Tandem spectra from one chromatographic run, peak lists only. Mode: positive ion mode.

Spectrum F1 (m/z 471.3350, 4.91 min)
(471.329, 5.2), (469.218, 4.6), (454.313, 5.6), (453.304, 20.1), (172.141, 13.3), (171.137, 100.0), (89.057, 5.2)

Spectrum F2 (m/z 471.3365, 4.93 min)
(471.341, 3.5), (453.305, 15.6), (172.139, 7.7), (171.136, 100.0)

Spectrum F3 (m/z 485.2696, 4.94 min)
(485.273, 31.3), (483.247, 6.5), (426.191, 10.1), (424.166, 4.6), (423.236, 5.6), (413.306, 5.2), (364.732, 4.2), (301.163, 7.5), (289.152, 7.2), (282.979, 4.2), (268.179, 4.1), (171.142, 6.2), (163.112, 8.3), (162.111, 100.0)

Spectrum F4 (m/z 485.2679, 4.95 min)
(485.269, 53.8), (483.201, 5.1), (482.204, 5.1), (445.122, 4.8), (423.238, 4.8), (363.219, 6.5), (324.153, 5.2), (278.151, 7.5), (269.162, 5.3), (203.138, 5.3), (171.132, 6.0), (164.118, 6.1), (163.113, 17.1), (162.111, 100.0)

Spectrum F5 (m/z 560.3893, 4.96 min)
(560.391, 3.8), (558.385, 46.2), (542.363, 4.6), (541.357, 22.7), (177.111, 4.0), (172.139, 10.9), (171.137, 100.0), (133.086, 7.1), (89.057, 4.2)

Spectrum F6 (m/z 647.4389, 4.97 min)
(647.447, 20.2), (630.417, 5.5), (629.409, 13.1), (177.111, 3.0), (172.140, 11.6), (171.137, 100.0), (133.083, 8.3), (89.060, 4.6)

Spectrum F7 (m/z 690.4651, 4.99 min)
(690.467, 63.2), (673.436, 7.9), (617.289, 3.2), (391.282, 4.8), (312.108, 3.6), (303.214, 3.6), (221.134, 3.9), (177.115, 3.1), (172.138, 10.6), (171.138, 100.0), (133.086, 7.4), (89.058, 7.0)

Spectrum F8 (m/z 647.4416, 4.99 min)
(647.439, 25.8), (630.413, 7.3), (629.409, 15.7), (303.218, 4.1), (172.139, 11.7), (171.137, 100.0), (133.083, 5.3)

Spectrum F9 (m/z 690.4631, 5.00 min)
(690.465, 93.8), (674.447, 4.0), (673.443, 19.4), (215.160, 3.1), (172.142, 6.6), (171.137, 100.0), (133.083, 6.3), (89.058, 9.8)

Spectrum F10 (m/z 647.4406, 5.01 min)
(647.441, 14.2), (630.426, 4.1), (629.412, 15.3), (215.164, 3.5), (172.139, 6.2), (171.137, 100.0), (165.168, 4.1), (133.085, 6.9), (89.057, 4.7)

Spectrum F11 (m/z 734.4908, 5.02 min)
(734.492, 71.8), (718.473, 4.4), (717.482, 4.8), (575.304, 3.2), (563.050, 3.1), (343.224, 6.7), (343.128, 5.7), (327.106, 3.1), (178.116, 4.1), (172.142, 17.6), (171.136, 100.0), (133.086, 10.4), (89.058, 12.5), (87.041, 3.2)

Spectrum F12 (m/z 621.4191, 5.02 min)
(621.421, 100.0), (558.019, 18.3), (540.004, 51.6), (477.996, 13.1), (475.995, 10.7), (455.984, 11.0), (413.974, 11.6), (331.954, 11.8), (309.950, 10.4), (289.940, 12.9), (288.929, 12.9), (248.913, 11.1), (247.930, 19.6), (245.935, 14.6)

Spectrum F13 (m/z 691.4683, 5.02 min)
(691.474, 13.3), (674.444, 7.1), (673.436, 8.2), (337.267, 3.0), (309.177, 3.3), (210.118, 3.3), (177.117, 3.2), (172.140, 11.2), (171.137, 100.0), (165.068, 3.0), (134.088, 4.2), (133.082, 7.6), (89.059, 8.9), (89.009, 3.1)

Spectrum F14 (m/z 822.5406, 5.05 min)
(822.543, 68.2), (820.497, 11.8), (628.129, 10.1), (595.959, 10.1), (587.322, 11.3), (542.243, 9.8), (502.217, 10.1), (461.286, 10.1), (438.931, 11.0), (363.159, 9.5), (197.114, 9.5), (172.141, 13.9), (171.137, 100.0), (166.074, 11.8)

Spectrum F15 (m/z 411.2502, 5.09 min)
(411.252, 100.0), (409.260, 3.7), (409.218, 3.2), (374.283, 3.1), (361.833, 2.5), (315.222, 2.7), (309.266, 2.8), (268.818, 2.4), (249.030, 2.4), (189.164, 2.6), (157.098, 2.8), (123.116, 2.4), (121.101, 2.9), (76.036, 2.4)

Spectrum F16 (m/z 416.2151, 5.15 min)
(416.211, 4.0), (409.152, 4.1), (399.322, 3.2), (391.144, 4.1), (279.154, 3.2), (135.077, 23.6), (133.067, 3.4), (129.049, 3.0), (120.088, 12.4), (119.083, 100.0)

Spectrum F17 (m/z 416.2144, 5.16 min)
(391.150, 4.0), (135.079, 14.9), (129.052, 3.0), (120.087, 15.6), (119.084, 100.0), (83.047, 3.1)

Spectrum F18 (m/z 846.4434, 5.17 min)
(673.409, 9.7), (438.196, 11.1), (437.187, 24.4), (433.239, 10.6), (432.237, 33.2), (416.212, 34.1), (415.210, 100.0), (360.835, 9.3), (281.157, 8.3), (225.103, 7.9), (155.070, 18.7), (135.078, 10.2), (119.083, 54.0), (117.067, 10.6)

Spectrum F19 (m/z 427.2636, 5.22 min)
(427.268, 16.6), (425.280, 3.3), (425.249, 4.9), (415.197, 3.2), (412.224, 3.6), (408.254, 10.2), (366.214, 4.0), (365.210, 7.0), (287.253, 3.3), (286.247, 20.8), (285.241, 100.0), (255.249, 7.1), (254.246, 14.3), (211.209, 4.1)

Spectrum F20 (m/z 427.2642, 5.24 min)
(427.264, 8.0), (425.261, 3.5), (411.290, 3.2), (408.251, 8.2), (365.207, 3.6), (286.246, 16.6), (285.242, 100.0), (254.247, 5.0), (123.115, 3.0)

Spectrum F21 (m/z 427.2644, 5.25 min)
(427.266, 7.6), (425.204, 5.2), (409.250, 5.0), (408.252, 16.2), (389.652, 3.1), (365.210, 5.2), (311.093, 3.0), (286.243, 23.0), (285.242, 100.0), (254.246, 8.8), (155.011, 3.1), (95.084, 5.5), (86.929, 3.3), (83.086, 5.4)

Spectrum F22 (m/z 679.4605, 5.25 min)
(679.458, 100.0), (677.908, 3.3), (677.398, 7.0), (677.090, 3.3), (594.681, 3.7), (534.156, 3.4), (420.995, 3.9), (383.250, 4.1), (357.145, 4.2), (193.108, 3.8), (175.136, 3.3), (144.094, 3.4), (126.018, 3.2), (125.082, 3.5)

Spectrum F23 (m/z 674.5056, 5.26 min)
(674.510, 100.0), (671.429, 38.8), (657.488, 47.3), (655.335, 21.8), (624.901, 21.8), (566.243, 22.4), (496.265, 25.5), (359.143, 23.6), (340.300, 21.8), (309.193, 22.4), (291.215, 30.3), (284.133, 27.9), (269.156, 24.2), (175.131, 29.7)

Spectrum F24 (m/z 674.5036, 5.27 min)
(674.508, 100.0), (671.413, 13.8), (671.360, 14.1), (657.470, 16.0), (451.714, 13.4), (365.205, 17.5), (359.141, 19.3), (357.147, 17.5), (353.271, 13.8), (233.173, 16.4), (193.052, 17.1), (175.130, 26.0), (117.090, 28.2), (117.069, 13.0)

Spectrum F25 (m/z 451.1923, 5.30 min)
(449.324, 24.5), (449.261, 20.2), (448.925, 15.0), (444.156, 20.7), (430.208, 13.2), (428.180, 12.1), (426.144, 30.7), (421.131, 18.3), (403.112, 10.6), (395.277, 12.7), (383.092, 12.7), (327.232, 10.9), (311.256, 100.0), (135.114, 10.1)

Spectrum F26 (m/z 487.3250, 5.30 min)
(487.324, 100.0), (485.281, 10.0), (470.361, 10.7), (445.286, 10.5), (424.185, 10.0), (421.123, 13.6), (413.251, 18.0), (318.743, 11.2), (299.252, 16.3), (218.003, 10.2), (185.063, 10.2), (175.146, 17.3), (162.110, 68.6), (146.104, 17.0)

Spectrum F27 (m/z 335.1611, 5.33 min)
(335.159, 100.0), (333.142, 10.2), (317.279, 7.2), (315.144, 7.2), (252.144, 6.0), (197.186, 7.9), (196.973, 5.7), (184.078, 7.9), (181.072, 7.2), (164.055, 8.7), (163.110, 8.7), (158.967, 5.7), (150.092, 7.4), (81.068, 7.9)

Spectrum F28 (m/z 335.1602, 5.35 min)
(335.163, 100.0), (319.288, 8.6), (277.138, 8.1), (257.209, 10.0), (243.125, 11.1), (217.114, 8.1), (215.185, 7.2), (197.187, 7.0), (159.072, 10.6), (150.061, 6.7), (144.973, 8.9), (140.040, 7.2), (121.098, 10.6), (117.056, 9.7)

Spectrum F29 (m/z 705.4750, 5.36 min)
(375.290, 10.0), (373.269, 25.7), (358.281, 27.3), (357.279, 100.0), (357.159, 8.9), (355.265, 13.5), (339.268, 7.4), (316.283, 7.2), (261.187, 14.9), (257.227, 7.5), (229.198, 7.5), (221.153, 12.4), (213.165, 8.0), (144.085, 7.5)

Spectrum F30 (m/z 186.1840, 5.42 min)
(186.182, 100.0), (181.120, 4.3), (163.111, 6.1), (139.064, 5.1), (136.956, 7.5), (85.097, 12.2), (83.088, 5.9)

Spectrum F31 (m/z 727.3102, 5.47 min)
(727.320, 100.0), (725.333, 90.9), (724.353, 13.9), (682.917, 13.0), (669.662, 12.4), (667.300, 26.3), (665.318, 16.6), (657.373, 11.5), (607.281, 15.7), (427.219, 14.5), (363.211, 13.3), (225.163, 26.6), (145.094, 16.3), (133.101, 11.2)

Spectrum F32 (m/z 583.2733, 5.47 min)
(583.274, 100.0), (581.291, 80.7), (581.234, 7.2), (524.256, 6.1), (523.257, 12.9), (521.271, 21.2), (482.269, 4.5), (463.244, 8.8), (403.211, 5.6), (401.224, 8.5), (201.161, 5.9), (145.101, 7.7), (133.084, 5.4), (119.082, 4.8)

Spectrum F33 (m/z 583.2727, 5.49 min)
(583.274, 100.0), (581.296, 78.8), (546.361, 6.7), (523.262, 24.3), (521.276, 32.4), (463.230, 8.4), (461.287, 8.9), (461.251, 7.4), (343.184, 6.6), (261.186, 8.0), (201.162, 6.6), (133.102, 9.5), (119.083, 8.8), (105.072, 9.6)

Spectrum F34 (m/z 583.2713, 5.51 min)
(583.275, 95.2), (581.296, 100.0), (580.281, 8.6), (544.354, 8.1), (525.314, 8.5), (523.244, 17.8), (522.276, 25.4), (521.268, 27.3), (463.231, 9.0), (461.250, 15.0), (403.205, 8.3), (401.201, 10.1), (341.206, 13.0), (201.163, 15.2)

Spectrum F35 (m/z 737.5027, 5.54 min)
(737.506, 100.0), (735.480, 3.9), (735.406, 5.0), (734.467, 3.6), (717.304, 3.2), (700.136, 3.3), (679.296, 5.2), (479.778, 3.9), (475.838, 3.5), (423.191, 4.2), (275.140, 2.8), (257.082, 2.9), (169.102, 4.0), (131.086, 3.5)

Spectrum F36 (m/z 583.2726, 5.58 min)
(583.273, 79.4), (581.296, 8.3), (569.388, 18.1), (523.251, 20.9), (464.240, 4.6), (463.227, 12.8), (403.214, 6.0), (202.165, 4.2), (201.163, 18.6), (200.173, 9.6), (199.168, 100.0), (145.100, 6.2), (133.094, 4.4), (119.083, 5.7)

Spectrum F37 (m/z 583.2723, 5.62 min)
(583.273, 100.0), (581.286, 8.5), (570.386, 4.8), (569.393, 29.3), (525.368, 3.6), (524.254, 4.0), (523.252, 19.7), (463.235, 8.2), (201.161, 21.3), (200.173, 5.4), (199.168, 98.6), (145.102, 3.9), (133.083, 7.3), (89.057, 8.5)

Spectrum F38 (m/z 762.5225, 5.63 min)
(762.522, 67.3), (746.495, 9.5), (745.502, 4.6), (685.359, 5.2), (595.070, 3.8), (573.365, 4.8), (367.155, 3.6), (200.173, 11.3), (199.167, 100.0), (191.089, 3.6), (177.107, 3.8), (173.075, 5.7), (133.086, 7.8), (89.058, 13.3)

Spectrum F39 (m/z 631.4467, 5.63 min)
(631.445, 21.5), (614.424, 6.4), (613.417, 13.1), (200.171, 17.5), (199.168, 100.0), (133.083, 7.7), (89.058, 8.2)

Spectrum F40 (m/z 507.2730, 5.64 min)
(507.267, 100.0), (505.316, 24.9), (504.325, 79.6), (470.365, 12.0), (449.221, 10.2), (440.144, 10.7), (370.267, 10.9), (339.290, 77.8), (331.133, 10.2), (313.275, 29.9), (195.001, 34.0), (194.973, 9.5), (98.983, 10.0), (95.085, 11.1)

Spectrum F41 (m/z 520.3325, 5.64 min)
(520.336, 100.0), (518.314, 35.4), (517.375, 15.9), (517.278, 22.4), (502.333, 18.7), (403.208, 21.5), (210.764, 15.9), (201.159, 15.4), (199.168, 26.0), (195.003, 21.9), (184.073, 84.6), (161.126, 24.4), (147.114, 27.2), (104.104, 20.7)

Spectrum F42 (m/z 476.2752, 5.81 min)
(476.275, 100.0), (474.332, 4.6), (434.234, 11.7), (433.233, 72.3), (431.188, 7.1), (415.216, 16.0), (356.167, 4.5), (353.267, 8.0), (339.287, 70.2), (314.270, 5.4), (313.272, 16.3), (160.119, 4.8), (120.965, 4.9), (81.067, 5.6)

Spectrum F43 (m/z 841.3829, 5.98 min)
(841.386, 100.0), (839.447, 26.3), (839.407, 28.8), (838.391, 7.4), (837.414, 6.8), (782.377, 9.7), (781.364, 22.0), (721.351, 7.2), (502.287, 24.3), (459.254, 9.4), (339.232, 5.8), (279.213, 8.3), (181.098, 6.1), (169.096, 7.2)

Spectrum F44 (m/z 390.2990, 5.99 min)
(390.302, 100.0), (372.287, 8.3), (357.304, 8.3), (355.280, 14.7), (354.273, 13.1), (330.255, 8.1), (322.112, 7.6), (319.311, 10.0), (271.140, 7.6), (251.247, 11.4), (197.140, 7.6), (189.086, 8.1), (135.113, 11.9), (119.085, 7.6)

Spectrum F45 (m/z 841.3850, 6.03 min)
(841.384, 100.0), (839.478, 9.9), (839.407, 36.9), (837.394, 13.0), (782.358, 7.5), (781.366, 26.1), (779.383, 13.8), (721.353, 8.5), (601.297, 7.3), (502.299, 22.4), (459.244, 11.4), (339.231, 10.3), (279.211, 16.8), (133.082, 10.6)

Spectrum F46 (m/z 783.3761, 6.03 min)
(783.382, 71.8), (781.455, 14.4), (781.395, 100.0), (780.401, 23.4), (779.383, 13.8), (723.391, 15.2), (723.351, 37.7), (722.372, 13.2), (721.374, 16.6), (663.340, 22.5), (642.184, 15.2), (483.279, 18.9), (161.130, 14.6), (119.081, 13.2)

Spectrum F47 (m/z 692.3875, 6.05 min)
(692.386, 78.2), (690.401, 60.3), (637.323, 86.5), (633.331, 52.6), (616.342, 53.2), (615.337, 100.0), (556.315, 61.5), (435.270, 66.7), (316.233, 49.4), (315.239, 65.4), (255.210, 69.9), (199.148, 52.6), (173.135, 93.0), (133.097, 61.5)

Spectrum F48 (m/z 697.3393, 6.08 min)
(697.341, 100.0), (695.443, 7.2), (695.358, 14.7), (695.109, 6.1), (694.771, 4.3), (689.108, 3.7), (637.320, 16.9), (577.298, 8.2), (517.282, 6.6), (457.259, 4.8), (177.110, 6.5), (133.084, 9.2), (117.089, 3.7), (89.056, 6.1)

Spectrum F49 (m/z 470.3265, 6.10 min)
(470.325, 100.0), (468.308, 19.8), (468.260, 9.7), (467.297, 3.3), (467.260, 10.7), (450.293, 9.0), (411.249, 4.7), (407.249, 4.3), (353.154, 4.4), (347.213, 3.0), (328.289, 12.6), (327.288, 48.2), (144.098, 3.7), (85.025, 13.4)

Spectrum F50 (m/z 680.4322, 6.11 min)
(680.435, 69.2), (678.787, 29.6), (678.449, 29.6), (355.222, 22.2), (291.235, 20.9), (221.137, 32.9), (188.103, 20.1), (177.112, 61.9), (144.074, 27.1), (133.084, 100.0), (124.079, 29.6), (89.059, 65.4), (87.042, 20.9), (85.099, 20.6)

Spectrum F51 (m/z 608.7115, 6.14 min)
(608.710, 60.9), (607.055, 32.3), (606.722, 46.9), (603.040, 27.2), (291.231, 31.0), (247.204, 31.8), (232.128, 29.7), (221.137, 47.8), (210.117, 27.5), (177.110, 68.2), (133.084, 100.0), (121.062, 26.7), (89.058, 94.0), (85.098, 29.6)

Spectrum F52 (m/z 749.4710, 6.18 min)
(747.473, 69.1), (746.973, 100.0), (746.524, 10.8), (738.461, 7.8), (291.232, 14.1), (265.163, 8.0), (247.205, 11.1), (227.199, 34.2), (221.138, 8.7), (177.110, 19.4), (133.084, 37.7), (121.062, 9.5), (89.058, 27.1), (87.042, 10.9)

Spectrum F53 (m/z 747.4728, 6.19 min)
(747.473, 34.9), (745.496, 12.6), (744.995, 25.0), (744.496, 23.7), (738.459, 6.1), (451.225, 4.6), (291.231, 10.1), (247.204, 11.0), (228.203, 16.7), (227.199, 100.0), (221.138, 5.4), (177.111, 12.7), (133.084, 28.8), (89.058, 21.4)

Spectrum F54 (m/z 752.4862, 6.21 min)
(752.486, 100.0), (750.956, 6.1), (750.452, 14.3), (749.951, 30.7), (749.451, 36.8), (551.304, 3.5), (291.231, 2.0), (265.169, 2.6), (228.204, 2.3), (227.200, 2.8), (221.135, 3.0), (177.111, 4.7), (133.083, 8.3), (89.059, 4.6)

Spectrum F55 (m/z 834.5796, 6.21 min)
(834.582, 57.0), (833.050, 9.3), (832.551, 12.8), (817.561, 4.5), (228.204, 14.0), (227.200, 100.0), (177.112, 6.5), (133.084, 12.2), (89.059, 9.4)

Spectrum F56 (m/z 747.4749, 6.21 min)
(747.476, 16.7), (745.500, 3.8), (744.998, 10.2), (744.497, 8.5), (730.506, 3.2), (729.502, 6.3), (247.206, 3.5), (228.202, 15.2), (227.200, 100.0), (177.111, 8.2), (133.085, 15.5), (89.058, 13.2)

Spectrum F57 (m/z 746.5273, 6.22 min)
(746.528, 94.8), (745.001, 11.0), (744.497, 16.9), (730.503, 4.9), (729.501, 11.7), (228.202, 16.9), (227.200, 100.0), (177.110, 7.0), (133.084, 12.6), (89.058, 12.2)

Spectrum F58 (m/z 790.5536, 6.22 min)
(790.555, 52.4), (789.025, 6.7), (788.525, 12.0), (773.529, 4.2), (228.203, 14.4), (227.200, 100.0), (177.111, 5.4), (133.084, 13.2), (89.058, 11.2)

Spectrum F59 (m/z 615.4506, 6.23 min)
(615.452, 21.6), (598.425, 7.4), (597.422, 21.0), (228.203, 14.9), (227.200, 100.0), (177.111, 6.4), (133.084, 9.1), (89.058, 6.6)

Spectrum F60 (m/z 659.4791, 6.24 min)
(659.477, 16.9), (642.451, 3.7), (641.450, 10.6), (228.203, 16.7), (227.199, 100.0), (177.110, 4.1), (133.084, 8.8), (89.058, 6.8)

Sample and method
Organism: Homo sapiens
Acquired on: maXis impact HD
Preparation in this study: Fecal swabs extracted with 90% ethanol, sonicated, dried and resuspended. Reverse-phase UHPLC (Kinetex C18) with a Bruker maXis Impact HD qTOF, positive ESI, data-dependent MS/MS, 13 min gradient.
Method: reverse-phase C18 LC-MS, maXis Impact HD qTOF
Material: stool (fecal swab)
Extract: 90% ethanol-water
Dataset: American Gut Phase 1 - Metabolomics
